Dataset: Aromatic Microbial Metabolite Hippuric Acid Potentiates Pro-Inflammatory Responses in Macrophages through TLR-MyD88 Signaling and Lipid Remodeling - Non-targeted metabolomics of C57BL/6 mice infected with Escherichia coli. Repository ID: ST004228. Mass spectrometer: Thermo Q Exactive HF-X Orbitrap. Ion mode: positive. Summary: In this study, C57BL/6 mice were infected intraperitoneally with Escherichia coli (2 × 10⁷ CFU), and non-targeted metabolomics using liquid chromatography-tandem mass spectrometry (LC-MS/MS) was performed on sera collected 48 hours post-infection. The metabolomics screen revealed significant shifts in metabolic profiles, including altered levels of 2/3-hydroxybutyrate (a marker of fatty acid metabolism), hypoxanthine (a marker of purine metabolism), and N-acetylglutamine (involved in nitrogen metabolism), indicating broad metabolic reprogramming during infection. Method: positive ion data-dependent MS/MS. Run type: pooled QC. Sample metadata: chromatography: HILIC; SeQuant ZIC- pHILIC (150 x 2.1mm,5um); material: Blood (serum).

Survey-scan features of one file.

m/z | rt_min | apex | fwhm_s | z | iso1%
177.0252 | 9.23 | 3.4e5 | 5 | - | -
84.0811 | 9.23 | 3.2e5 | 9 | - | -
155.0432 | 9.24 | 2.1e6 | 6 | - | -
126.0554 | 9.24 | 1.0e6 | 83 | - | -
210.1970 | 9.24 | 4.6e5 | 11 | - | -
144.0660 | 9.26 | 2.4e6 | 6 | - | -
278.0811 | 9.26 | 7.4e5 | 10 | - | -
148.0829 | 9.26 | 5.8e5 | 3 | - | -
262.0386 | 9.26 | 3.8e5 | 8 | - | -
88.0760 | 9.27 | 4.1e6 | 24 | - | -
599.6159 | 9.27 | 2.9e6 | 11 | 3 | 86
222.0800 | 9.27 | 1.9e6 | 9 | 1 | 16
91.0545 | 9.27 | 1.6e6 | 26 | 1 | 8
123.1172 | 9.27 | 3.0e5 | 31 | - | -
114.0917 | 9.28 | 4.0e6 | 10 | - | -
116.0346 | 9.28 | 7.2e5 | 12 | - | -
245.1138 | 9.28 | 4.6e5 | 9 | - | -
180.1024 | 9.28 | 4.4e5 | 15 | - | -
163.0718 | 9.28 | 3.0e5 | 10 | - | -
59.0607 | 9.30 | 3.8e6 | 27 | - | -
116.0710 | 9.31 | 2.6e6 | 4 | - | -
76.0396 | 9.33 | 1.8e6 | 2 | - | -
101.0601 | 9.33 | 3.3e5 | 12 | - | -
176.0559 | 9.34 | 3.2e6 | 8 | - | -
158.0453 | 9.34 | 5.6e5 | 8 | - | -
298.0532 | 9.35 | 4.7e5 | 11 | - | -
98.0604 | 9.37 | 2.6e6 | 8 | - | -
212.0898 | 9.37 | 6.2e5 | 10 | - | -
216.0637 | 9.40 | 2.3e6 | 8 | 1 | 5
238.0456 | 9.40 | 4.6e5 | 8 | - | -
162.0805 | 9.40 | 4.1e5 | 3 | - | -
285.1198 | 9.41 | 2.6e6 | 7 | 1 | 11
59.0607 | 9.42 | 3.8e6 | 8 | - | -
195.1233 | 9.42 | 1.9e6 | 97 | - | -
156.0773 | 9.42 | 1.8e6 | 7 | - | -
83.0606 | 9.42 | 1.7e6 | 7 | - | -
72.0810 | 9.42 | 5.7e5 | 33 | - | -
135.1020 | 9.44 | 4.3e6 | 12 | - | -
88.0396 | 9.44 | 2.8e6 | 5 | - | -
60.0447 | 9.44 | 2.7e6 | 5 | - | -
190.1079 | 9.44 | 2.2e6 | 283 | - | -
262.0512 | 9.44 | 1.3e6 | 14 | - | -
110.0716 | 9.44 | 9.2e5 | 9 | - | -
204.1349 | 9.44 | 6.8e5 | 9 | - | -
172.1166 | 9.44 | 5.6e5 | 152 | - | -
229.0886 | 9.44 | 5.5e5 | 10 | 2 | 25
391.2849 | 9.44 | 3.7e5 | 49 | - | -
252.0733 | 9.44 | 3.6e5 | 8 | - | -
213.0927 | 9.44 | 3.6e5 | 25 | - | -
114.0610 | 9.44 | 3.1e5 | 8 | - | -
384.1157 | 9.45 | 2.1e6 | 8 | 1 | 15
178.0715 | 9.45 | 6.0e5 | 8 | - | -
117.0662 | 9.45 | 3.9e5 | 11 | - | -
175.1083 | 9.45 | 3.2e5 | 8 | - | -
212.0898 | 9.47 | 8.6e5 | 16 | - | -
168.0442 | 9.47 | 6.9e5 | 10 | - | -
457.1695 | 9.47 | 5.3e5 | 8 | - | -
92.0467 | 9.47 | 3.9e5 | 8 | - | -
239.1065 | 9.47 | 3.3e5 | 11 | - | -
139.0557 | 9.48 | 2.6e6 | 10 | - | -
79.0433 | 9.48 | 1.5e6 | 8 | - | -
138.0586 | 9.48 | 1.4e6 | 10 | - | -
135.0422 | 9.48 | 9.2e5 | 9 | - | -
212.0910 | 9.48 | 8.9e5 | 3 | - | -
547.5821 | 9.50 | 2.3e6 | 10 | 3 | 95
113.0713 | 9.50 | 1.5e6 | 3 | - | -
150.0766 | 9.50 | 7.8e5 | 8 | - | -
226.0385 | 9.50 | 5.8e5 | 9 | - | -
230.9916 | 9.50 | 5.1e5 | 10 | - | -
333.1409 | 9.50 | 4.9e5 | 7 | - | -
110.0573 | 9.51 | 6.4e6 | 4 | - | -
85.0287 | 9.51 | 6.0e5 | 9 | - | -
176.1285 | 9.51 | 4.0e5 | 13 | - | -
185.0427 | 9.51 | 3.1e5 | 7 | - | -
205.0825 | 9.52 | 5.4e6 | 3 | - | -
163.0606 | 9.52 | 3.0e5 | 8 | - | -
145.0500 | 9.54 | 1.7e6 | 7 | - | -
195.0034 | 9.54 | 1.0e6 | 7 | - | -
212.1004 | 9.54 | 8.0e5 | 17 | - | -
70.0654 | 9.54 | 7.7e5 | 3 | - | -
374.1453 | 9.54 | 7.3e5 | 10 | - | -
140.0111 | 9.54 | 4.6e5 | 8 | - | -
119.0585 | 9.54 | 4.0e5 | 9 | - | -
212.1034 | 9.54 | 3.5e5 | 20 | - | -
329.1496 | 9.54 | 3.2e5 | 7 | - | -
272.9808 | 9.54 | 3.0e5 | 6 | - | -
173.0215 | 9.55 | 4.6e6 | 8 | - | -
98.9845 | 9.55 | 2.5e6 | 9 | - | -
231.0981 | 9.55 | 5.2e5 | 10 | - | -
548.5850 | 9.55 | 4.8e5 | 8 | - | -
159.0718 | 9.55 | 4.5e5 | 9 | - | -
164.0922 | 9.56 | 4.5e5 | 9 | - | -
190.0480 | 9.56 | 3.9e5 | 8 | - | -
84.0447 | 9.58 | 2.1e6 | 4 | - | -
176.1070 | 9.58 | 2.0e6 | 11 | - | -
176.0985 | 9.58 | 1.9e6 | 5 | - | -
185.1851 | 9.58 | 1.2e6 | 16 | 1 | 10
142.0503 | 9.58 | 4.7e5 | 11 | - | -
176.0882 | 9.58 | 4.1e5 | 8 | - | -
116.0710 | 9.59 | 4.9e6 | 5 | 1 | 5
59.0607 | 9.59 | 3.7e6 | 8 | - | -
177.1005 | 9.59 | 2.7e6 | 5 | - | -
298.1015 | 9.59 | 1.4e6 | 8 | 1 | 11
86.0603 | 9.59 | 1.1e6 | 113 | - | -
141.0662 | 9.59 | 5.3e5 | 11 | - | -
200.1034 | 9.59 | 4.4e5 | 11 | - | -
188.0559 | 9.59 | 3.4e5 | 11 | - | -
215.0948 | 9.59 | 3.1e5 | 37 | - | -
159.0800 | 9.60 | 8.3e5 | 11 | - | -
112.0873 | 9.60 | 4.4e5 | 139 | - | -
176.1186 | 9.60 | 3.9e5 | 8 | - | -
114.0553 | 9.62 | 2.9e6 | 11 | - | -
115.0870 | 9.62 | 2.0e6 | 11 | 1 | 6
158.0929 | 9.62 | 5.9e5 | 8 | - | -
642.6610 | 9.62 | 4.4e5 | 4 | 3 | 61
131.0819 | 9.62 | 3.9e5 | 10 | - | -
175.4244 | 9.62 | 3.1e5 | 9 | - | -
176.7846 | 9.62 | 3.1e5 | 11 | - | -
351.1993 | 9.63 | 3.0e6 | 7 | 1 | 14
133.0976 | 9.63 | 1.2e6 | 11 | - | -
160.0739 | 9.63 | 1.0e6 | 9 | - | -
214.0593 | 9.63 | 5.6e5 | 10 | - | -
97.0764 | 9.63 | 3.9e5 | 11 | - | -
196.0809 | 9.63 | 3.5e5 | 78 | - | -
305.1461 | 9.64 | 1.6e6 | 8 | 1 | 10
387.1915 | 9.64 | 4.7e5 | 10 | - | -
373.1814 | 9.64 | 3.2e5 | 5 | - | -
114.0917 | 9.66 | 4.2e6 | 17 | - | -
177.1006 | 9.66 | 3.6e6 | 6 | 1 | 7
176.1079 | 9.66 | 2.5e6 | 10 | 1 | 23
172.1337 | 9.66 | 2.1e6 | 92 | - | -
70.0654 | 9.66 | 1.9e6 | 9 | - | -
159.0738 | 9.66 | 1.1e6 | 7 | - | -
332.1934 | 9.66 | 5.0e5 | 7 | - | -
220.0674 | 9.66 | 4.9e5 | 8 | - | -
176.0854 | 9.66 | 4.9e5 | 11 | - | -
130.0979 | 9.66 | 4.8e5 | 10 | - | -
176.1118 | 9.66 | 4.5e5 | 9 | - | -
176.0898 | 9.66 | 4.2e5 | 7 | - | -
193.1341 | 9.66 | 3.8e5 | 147 | - | -
332.1570 | 9.66 | 3.6e5 | 8 | - | -
157.1341 | 9.66 | 3.4e5 | 31 | - | -
101.0237 | 9.66 | 3.2e5 | 8 | - | -
171.1133 | 9.67 | 5.6e6 | 26 | - | -
88.0760 | 9.67 | 4.5e6 | 41 | - | -
84.0447 | 9.67 | 2.1e6 | 17 | - | -
74.0967 | 9.67 | 2.0e6 | 45 | - | -
61.0400 | 9.67 | 1.8e6 | 33 | - | -
106.0866 | 9.67 | 1.7e6 | 14 | - | -
176.1229 | 9.67 | 7.4e5 | 9 | - | -
90.0917 | 9.67 | 6.6e5 | 217 | - | -
128.0822 | 9.67 | 6.1e5 | 9 | - | -
176.1105 | 9.67 | 5.4e5 | 10 | - | -
85.0763 | 9.67 | 3.5e5 | 10 | - | -
156.9812 | 9.67 | 3.0e5 | 50 | - | -
162.9982 | 9.69 | 3.5e5 | 10 | - | -
114.0918 | 9.70 | 3.9e6 | 7 | - | -
176.1091 | 9.70 | 1.3e6 | 10 | - | -
255.0651 | 9.70 | 1.2e6 | 7 | - | -
89.0600 | 9.70 | 4.7e5 | 365 | - | -
735.4758 | 9.71 | 3.9e5 | 2 | - | -
360.1508 | 9.71 | 3.5e5 | 16 | - | -
171.0058 | 9.72 | 3.7e5 | 7 | - | -
692.4483 | 9.74 | 3.2e5 | 15 | - | -
114.0917 | 9.75 | 4.0e6 | 5 | - | -
59.0607 | 9.75 | 3.8e6 | 11 | - | -
191.0668 | 9.75 | 6.9e5 | 8 | - | -
270.1012 | 9.77 | 4.8e5 | 9 | - | -
365.1063 | 9.77 | 4.7e5 | 10 | - | -
212.0439 | 9.78 | 1.1e6 | 8 | - | -
217.1076 | 9.80 | 2.2e6 | 204 | - | -
134.0816 | 9.80 | 4.9e5 | 9 | - | -
337.9780 | 9.81 | 3.4e5 | 11 | - | -
59.0608 | 9.83 | 3.9e6 | 7 | - | -
173.0814 | 9.83 | 7.1e5 | 395 | - | -
245.0389 | 9.84 | 4.7e5 | 10 | - | -
692.3893 | 9.84 | 3.9e5 | 10 | - | -
251.0418 | 9.84 | 3.0e5 | 10 | - | -
249.0460 | 9.85 | 3.9e6 | 10 | - | -
263.0137 | 9.85 | 1.5e6 | 10 | - | -
271.0278 | 9.85 | 4.9e5 | 10 | - | -
692.2715 | 9.87 | 3.3e5 | 5 | - | -
735.7888 | 9.87 | 3.2e5 | 15 | - | -
118.0866 | 9.90 | 6.0e6 | 21 | - | -
175.0831 | 9.90 | 1.7e6 | 8 | - | -
234.0777 | 9.90 | 1.7e6 | 39 | 1 | 8
190.9932 | 9.90 | 4.2e5 | 8 | - | -
735.5383 | 9.90 | 4.0e5 | 4 | - | -
133.0612 | 9.90 | 3.7e5 | 21 | - | -
735.6010 | 9.91 | 4.2e5 | 7 | - | -
692.3303 | 9.91 | 4.2e5 | 8 | - | -
91.0545 | 9.93 | 1.5e6 | 153 | - | -
735.6640 | 9.93 | 4.1e5 | 7 | - | -
262.1040 | 9.94 | 3.2e6 | 9 | 1 | 8
212.0908 | 9.97 | 3.2e5 | 8 | - | -
161.1289 | 9.99 | 1.8e6 | 12 | 1 | 6
158.9866 | 9.99 | 6.7e5 | 43 | - | -
399.1452 | 9.99 | 3.9e5 | 7 | - | -
164.0744 | 10.00 | 1.8e6 | 10 | 1 | 7
64.0161 | 10.00 | 5.1e5 | 24 | - | -
